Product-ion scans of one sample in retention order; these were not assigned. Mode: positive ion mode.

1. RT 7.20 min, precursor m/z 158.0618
{93.0545 (Intensität 365); 95.0568 (Intensität 271); 102.0464 (Intensität 448); 111.0481 (Intensität 1000); 113.0617 (Intensität 250); 114.0326 (Intensität 521); 116.0549 (Intensität 365); 127.0532 (Intensität 479); 128.0628 (Intensität 542); 130.0886 (Intensität 281); 136.0632 (Intensität 198)}

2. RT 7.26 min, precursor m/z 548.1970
{120.0780 (Intensität 329); 130.0658 (Intensität 226); 147.0815 (Intensität 163); 261.1193 (Intensität 621); 284.1487 (Intensität 181); 285.1088 (Intensität 146); 286.0752 (Intensität 243); 287.0510 (Intensität 158); 287.1407 (Intensität 142); 288.0879 (Intensität 506); 289.0874 (Intensität 197); 324.1250 (Intensität 161); 325.1164 (Intensität 146); 327.1705 (Intensität 1000); 328.1479 (Intensität 187); 329.1609 (Intensität 181); 333.0538 (Intensität 161); 531.2065 (Intensität 146)}

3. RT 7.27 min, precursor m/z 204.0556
{87.0270 (Intensität 179); 91.0469 (Intensität 168); 96.0438 (Intensität 149); 102.0294 (Intensität 187); 103.0506 (Intensität 429); 106.0631 (Intensität 354); 107.0560 (Intensität 429); 109.0489 (Intensität 198); 114.0839 (Intensität 131); 115.0202 (Intensität 1000); 117.0488 (Intensität 134); 117.1408 (Intensität 153); 121.0757 (Intensität 642); 122.0575 (Intensität 198); 145.0761 (Intensität 160); 156.0381 (Intensität 131); 161.0619 (Intensität 392); 185.0967 (Intensität 190)}

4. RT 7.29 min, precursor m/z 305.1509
{103.0559 (Intensität 78); 104.0553 (Intensität 61); 106.0771 (Intensität 69); 107.0493 (Intensität 52); 114.0497 (Intensität 57); 119.0572 (Intensität 43); 120.0564 (Intensität 66); 121.0749 (Intensität 106); 125.0705 (Intensität 181); 132.0725 (Intensität 41); 262.1216 (Intensität 222); 269.1309 (Intensität 262); 270.1318 (Intensität 84); 285.1155 (Intensität 69); 287.1389 (Intensität 343); 288.1344 (Intensität 137); 303.1257 (Intensität 58); 305.1497 (Intensität 1000)}

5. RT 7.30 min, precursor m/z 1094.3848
{314.0433 (Intensität 110); 315.0424 (Intensität 200); 316.0495 (Intensität 326); 366.0521 (Intensität 231); 389.0756 (Intensität 147); 483.0920 (Intensität 286); 484.0951 (Intensität 108); 524.1200 (Intensität 177); 574.1465 (Intensität 196); 575.1489 (Intensität 175); 592.1627 (Intensität 148); 610.1682 (Intensität 292); 611.1655 (Intensität 107); 834.2576 (Intensität 472); 835.2689 (Intensität 215); 852.2725 (Intensität 1000); 853.2807 (Intensität 603); 854.2803 (Intensität 223)}

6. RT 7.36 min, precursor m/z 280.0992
{97.0080 (Intensität 49); 103.0566 (Intensität 43); 262.0906 (Intensität 1000); 263.0913 (Intensität 161); 264.0875 (Intensität 100)}

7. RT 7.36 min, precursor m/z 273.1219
{94.0627 (Intensität 59); 103.0502 (Intensität 75); 105.0766 (Intensität 101); 106.0631 (Intensität 64); 107.0439 (Intensität 57); 111.0369 (Intensität 78); 112.9996 (Intensität 67); 117.0771 (Intensität 58); 118.0446 (Intensität 54); 120.0814 (Intensität 76); 121.0652 (Intensität 65); 131.0627 (Intensität 141); 134.0013 (Intensität 65); 146.0876 (Intensität 67); 147.0941 (Intensität 167); 253.0912 (Intensität 62); 271.1429 (Intensität 64); 273.1259 (Intensität 1000)}

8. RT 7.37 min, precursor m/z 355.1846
{97.0692 (Intensität 80); 111.0488 (Intensität 96); 122.0648 (Intensität 79); 130.0621 (Intensität 223); 136.0623 (Intensität 145); 138.1119 (Intensität 80); 139.0879 (Intensität 104); 289.1601 (Intensität 92); 309.1808 (Intensität 1000); 310.1878 (Intensität 215); 319.1637 (Intensität 715); 320.1674 (Intensität 163); 323.1335 (Intensität 76); 325.1297 (Intensität 123); 336.1551 (Intensität 86); 337.1664 (Intensität 365); 338.1727 (Intensität 139); 353.1561 (Intensität 367)}

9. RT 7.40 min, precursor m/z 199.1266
{91.0502 (Intensität 183); 102.0414 (Intensität 103); 103.0504 (Intensität 1000); 104.0493 (Intensität 904); 105.0538 (Intensität 111); 107.0565 (Intensität 302); 108.0621 (Intensität 111); 109.0784 (Intensität 205); 115.0562 (Intensität 142); 116.0461 (Intensität 120); 117.0538 (Intensität 882); 118.0644 (Intensität 729); 121.0726 (Intensität 111); 130.0704 (Intensität 308); 131.0668 (Intensität 156); 133.0755 (Intensität 178); 157.0734 (Intensität 131); 158.0794 (Intensität 197)}

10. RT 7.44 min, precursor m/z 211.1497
{94.0605 (Intensität 60); 97.0508 (Intensität 95); 98.0546 (Intensität 485); 107.0604 (Intensität 67); 108.0783 (Intensität 109); 109.0897 (Intensität 135); 110.0556 (Intensität 98); 112.0243 (Intensität 93); 114.0895 (Intensität 1000); 115.0532 (Intensität 140); 125.0712 (Intensität 122); 127.0830 (Intensität 90); 137.0787 (Intensität 84); 138.1283 (Intensität 325); 154.0713 (Intensität 214); 155.1576 (Intensität 89); 183.1502 (Intensität 95); 211.1475 (Intensität 239)}

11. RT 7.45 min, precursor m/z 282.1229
{94.0578 (Intensität 195); 96.0432 (Intensität 296); 98.0022 (Intensität 202); 106.0638 (Intensität 225); 109.0418 (Intensität 217); 122.0518 (Intensität 184); 130.0703 (Intensität 273); 132.0704 (Intensität 329); 145.0906 (Intensität 217); 147.0850 (Intensität 213); 253.1292 (Intensität 176); 262.0901 (Intensität 1000); 264.0861 (Intensität 195); 265.0987 (Intensität 360); 266.1218 (Intensität 532); 267.1026 (Intensität 390); 268.1249 (Intensität 266); 280.1182 (Intensität 666)}

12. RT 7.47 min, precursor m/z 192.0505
{89.0315 (Intensität 326); 91.0512 (Intensität 299); 104.0508 (Intensität 568); 105.0521 (Intensität 257); 106.0562 (Intensität 240); 107.0542 (Intensität 151); 110.1164 (Intensität 106); 116.0484 (Intensität 1000); 117.0517 (Intensität 378); 120.0436 (Intensität 580); 121.0761 (Intensität 183); 132.0520 (Intensität 299); 133.0668 (Intensität 156); 136.0939 (Intensität 111); 145.0702 (Intensität 114); 149.1093 (Intensität 240); 162.0969 (Intensität 123); 190.0891 (Intensität 114)}

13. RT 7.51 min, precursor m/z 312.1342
{100.0760 (Intensität 397); 109.0709 (Intensität 608); 111.0795 (Intensität 402); 116.0498 (Intensität 391); 125.0517 (Intensität 307); 130.0606 (Intensität 725); 137.0588 (Intensität 307); 264.1050 (Intensität 333); 266.1136 (Intensität 529); 267.1091 (Intensität 518); 269.1301 (Intensität 603); 278.0799 (Intensität 397); 282.1277 (Intensität 307); 283.1140 (Intensität 1000); 292.1195 (Intensität 339); 295.1380 (Intensität 640); 296.0799 (Intensität 577); 310.1299 (Intensität 540)}

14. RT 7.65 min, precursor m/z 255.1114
{103.0600 (Intensität 254); 107.0778 (Intensität 190); 108.0795 (Intensität 183); 115.0553 (Intensität 1000); 118.0539 (Intensität 162); 130.0725 (Intensität 254); 135.0945 (Intensität 159); 138.0132 (Intensität 180); 140.0486 (Intensität 176); 141.0467 (Intensität 222); 142.0597 (Intensität 183); 145.0757 (Intensität 328); 154.0665 (Intensität 690); 167.0717 (Intensität 180); 182.0985 (Intensität 278); 195.0789 (Intensität 204); 237.1377 (Intensität 166); 253.1589 (Intensität 232)}

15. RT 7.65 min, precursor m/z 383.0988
{115.0507 (Intensität 57); 116.0556 (Intensität 62); 122.0662 (Intensität 45); 143.0720 (Intensität 1000); 144.0779 (Intensität 216); 154.0664 (Intensität 40); 261.0839 (Intensität 71); 293.0763 (Intensität 62); 323.1113 (Intensität 46); 355.1064 (Intensität 45); 363.1696 (Intensität 50); 364.1031 (Intensität 40); 365.1011 (Intensität 221); 367.1438 (Intensität 56); 368.1009 (Intensität 54); 381.1483 (Intensität 236)}

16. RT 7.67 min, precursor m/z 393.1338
{109.0214 (Intensität 71); 112.0739 (Intensität 73); 117.0633 (Intensität 79); 120.0761 (Intensität 92); 143.0679 (Intensität 214); 144.0809 (Intensität 142); 259.0830 (Intensität 143); 282.1218 (Intensität 83); 310.0998 (Intensität 88); 332.0977 (Intensität 125); 347.1251 (Intensität 104); 373.1119 (Intensität 79); 374.1461 (Intensität 105); 375.1544 (Intensität 105); 376.1522 (Intensität 117); 377.1495 (Intensität 84); 391.1257 (Intensität 1000); 393.1322 (Intensität 951)}

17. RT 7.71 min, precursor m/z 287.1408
{91.0497 (Intensität 92); 96.0739 (Intensität 161); 99.0300 (Intensität 55); 105.0702 (Intensität 59); 106.0670 (Intensität 140); 108.0758 (Intensität 63); 110.0555 (Intensität 63); 115.0429 (Intensität 63); 130.0597 (Intensität 81); 134.0612 (Intensität 399); 147.0678 (Intensität 60); 152.0700 (Intensität 78); 267.1010 (Intensität 70); 268.1172 (Intensität 110); 269.1089 (Intensität 85); 270.1706 (Intensität 111); 271.1431 (Intensität 65); 287.1428 (Intensität 1000)}

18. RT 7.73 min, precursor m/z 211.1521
{97.0475 (Intensität 43); 98.0558 (Intensität 1000); 99.0622 (Intensität 48); 109.0838 (Intensität 68); 114.0904 (Intensität 324); 125.0691 (Intensität 75); 127.0863 (Intensität 64); 137.0706 (Intensität 42); 138.1264 (Intensität 316); 139.1281 (Intensität 44); 153.0690 (Intensität 49); 154.0751 (Intensität 137); 155.1547 (Intensität 109); 183.1513 (Intensität 109)}

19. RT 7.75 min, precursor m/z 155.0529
{69.0844 (Intensität 144); 91.0517 (Intensität 1000); 92.0539 (Intensität 156); 98.0698 (Intensität 119); 113.0925 (Intensität 85)}

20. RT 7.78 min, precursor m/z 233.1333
{91.0535 (Intensität 914); 94.0591 (Intensität 318); 102.0467 (Intensität 197); 103.0534 (Intensität 729); 104.0586 (Intensität 476); 105.0722 (Intensität 322); 106.0721 (Intensität 549); 112.1026 (Intensität 210); 114.0519 (Intensität 700); 115.0484 (Intensität 223); 116.0516 (Intensität 283); 117.0620 (Intensität 292); 118.0692 (Intensität 227); 129.0588 (Intensität 210); 130.0657 (Intensität 1000); 142.0559 (Intensität 223); 148.0873 (Intensität 223); 156.0786 (Intensität 219)}

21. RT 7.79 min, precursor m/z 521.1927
{107.0445 (Intensität 115); 265.0868 (Intensität 74); 284.1373 (Intensität 98); 308.1145 (Intensität 78); 309.1226 (Intensität 107); 311.0699 (Intensität 566); 312.1285 (Intensität 205); 313.1048 (Intensität 78); 329.0758 (Intensität 1000); 330.0887 (Intensität 74); 352.0892 (Intensität 160); 353.0934 (Intensität 85); 475.1941 (Intensität 81); 493.2101 (Intensität 801); 494.2104 (Intensität 251); 516.2188 (Intensität 146); 519.1693 (Intensität 147); 521.1881 (Intensität 191)}

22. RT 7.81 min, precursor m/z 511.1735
{130.0652 (Intensität 328); 146.0584 (Intensität 228); 265.0946 (Intensität 211); 275.1016 (Intensität 193); 282.1279 (Intensität 422); 285.1184 (Intensität 335); 299.1304 (Intensität 1000); 300.1227 (Intensität 843); 301.1267 (Intensität 309); 302.1056 (Intensität 263); 303.1228 (Intensität 326); 304.1324 (Intensität 233); 317.1284 (Intensität 185); 319.0527 (Intensität 461); 321.0454 (Intensität 285); 336.1318 (Intensität 183); 350.1974 (Intensität 185); 509.2016 (Intensität 302)}

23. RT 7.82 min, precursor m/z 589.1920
{284.1037 (Intensität 441); 285.0591 (Intensität 386); 300.1530 (Intensität 317); 303.0989 (Intensität 376); 311.0811 (Intensität 426); 312.1302 (Intensität 456); 313.1290 (Intensität 411); 316.1326 (Intensität 396); 326.0925 (Intensität 485); 334.1161 (Intensität 366); 356.1512 (Intensität 322); 378.0630 (Intensität 376); 380.0512 (Intensität 371); 415.1927 (Intensität 356); 417.1483 (Intensität 322); 493.2090 (Intensität 1000); 516.2166 (Intensität 436); 589.1900 (Intensität 584)}

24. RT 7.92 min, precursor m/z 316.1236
{118.0689 (Intensität 91); 120.0443 (Intensität 196); 125.0704 (Intensität 1000); 126.0689 (Intensität 75); 132.0511 (Intensität 196); 138.0804 (Intensität 79); 143.0658 (Intensität 73); 146.0579 (Intensität 91); 270.1234 (Intensität 198); 271.0984 (Intensität 141); 283.1229 (Intensität 247); 290.1176 (Intensität 71); 296.1010 (Intensität 82); 298.1158 (Intensität 682); 299.1248 (Intensität 123); 300.1386 (Intensität 149); 301.1339 (Intensität 76); 314.1469 (Intensität 141)}

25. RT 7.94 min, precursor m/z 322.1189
{91.0483 (Intensität 93); 103.0553 (Intensität 106); 106.0582 (Intensität 69); 120.0812 (Intensität 107); 121.0313 (Intensität 70); 121.0790 (Intensität 68); 126.0556 (Intensität 72); 131.0603 (Intensität 74); 132.0761 (Intensität 91); 147.0936 (Intensität 880); 265.0811 (Intensität 84); 277.1046 (Intensität 112); 279.1067 (Intensität 88); 292.0923 (Intensität 86); 303.1224 (Intensität 216); 304.1323 (Intensität 93); 320.1549 (Intensität 158); 322.1200 (Intensität 1000)}

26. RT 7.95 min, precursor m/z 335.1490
{123.0777 (Intensität 37); 126.0870 (Intensität 28); 127.0384 (Intensität 28); 130.0613 (Intensität 103); 154.0620 (Intensität 46); 181.0781 (Intensität 38); 286.1340 (Intensität 28); 288.1245 (Intensität 30); 292.1695 (Intensität 33); 297.0432 (Intensität 36); 300.1874 (Intensität 62); 307.1649 (Intensität 31); 316.1180 (Intensität 30); 317.1507 (Intensität 28); 318.0871 (Intensität 37); 319.1176 (Intensität 39); 333.1116 (Intensität 117); 335.1503 (Intensität 1000)}

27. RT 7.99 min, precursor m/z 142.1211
{69.2375 (Intensität 189); 112.0226 (Intensität 216); 113.0272 (Intensität 1000)}

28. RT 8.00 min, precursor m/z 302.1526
{103.0560 (Intensität 115); 104.0517 (Intensität 123); 117.0542 (Intensität 80); 128.0492 (Intensität 131); 130.0649 (Intensität 787); 132.0449 (Intensität 175); 133.0526 (Intensität 85); 146.0678 (Intensität 102); 158.0648 (Intensität 107); 175.0893 (Intensität 83); 256.1406 (Intensität 119); 274.1519 (Intensität 111); 282.1218 (Intensität 392); 283.1159 (Intensität 427); 284.1372 (Intensität 1000); 285.1358 (Intensität 243); 300.1342 (Intensität 556); 302.1527 (Intensität 296)}

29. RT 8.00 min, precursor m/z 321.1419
{103.0506 (Intensität 238); 107.0472 (Intensität 752); 118.0664 (Intensität 285); 123.0823 (Intensität 231); 130.0600 (Intensität 404); 147.0898 (Intensität 715); 148.1026 (Intensität 308); 158.0549 (Intensität 201); 261.1190 (Intensität 203); 273.1199 (Intensität 213); 275.1258 (Intensität 257); 277.1353 (Intensität 308); 279.1118 (Intensität 213); 283.1398 (Intensität 285); 301.1420 (Intensität 304); 302.1627 (Intensität 178); 304.1861 (Intensität 164); 319.1605 (Intensität 1000)}

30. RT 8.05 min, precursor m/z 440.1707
{97.0788 (Intensität 94); 107.0557 (Intensität 91); 122.0665 (Intensität 292); 123.0746 (Intensität 289); 130.0521 (Intensität 171); 264.0834 (Intensität 114); 265.1096 (Intensität 523); 266.1082 (Intensität 310); 267.1052 (Intensität 117); 281.0894 (Intensität 114); 306.1073 (Intensität 136); 308.1198 (Intensität 112); 311.0815 (Intensität 111); 322.1083 (Intensität 91); 422.1686 (Intensität 181); 438.2062 (Intensität 300); 438.3571 (Intensität 119); 440.1737 (Intensität 1000)}

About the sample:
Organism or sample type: Bacteria (unidentified marine isolate)
Instrument: micrOTOF-Q II
Preparation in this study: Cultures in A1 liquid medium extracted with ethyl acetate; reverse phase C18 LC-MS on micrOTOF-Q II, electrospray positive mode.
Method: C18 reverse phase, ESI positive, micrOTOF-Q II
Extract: ethyl acetate
Insecticidal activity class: C
Medium: A1 liquid medium
Material: bacterial culture extract
Title: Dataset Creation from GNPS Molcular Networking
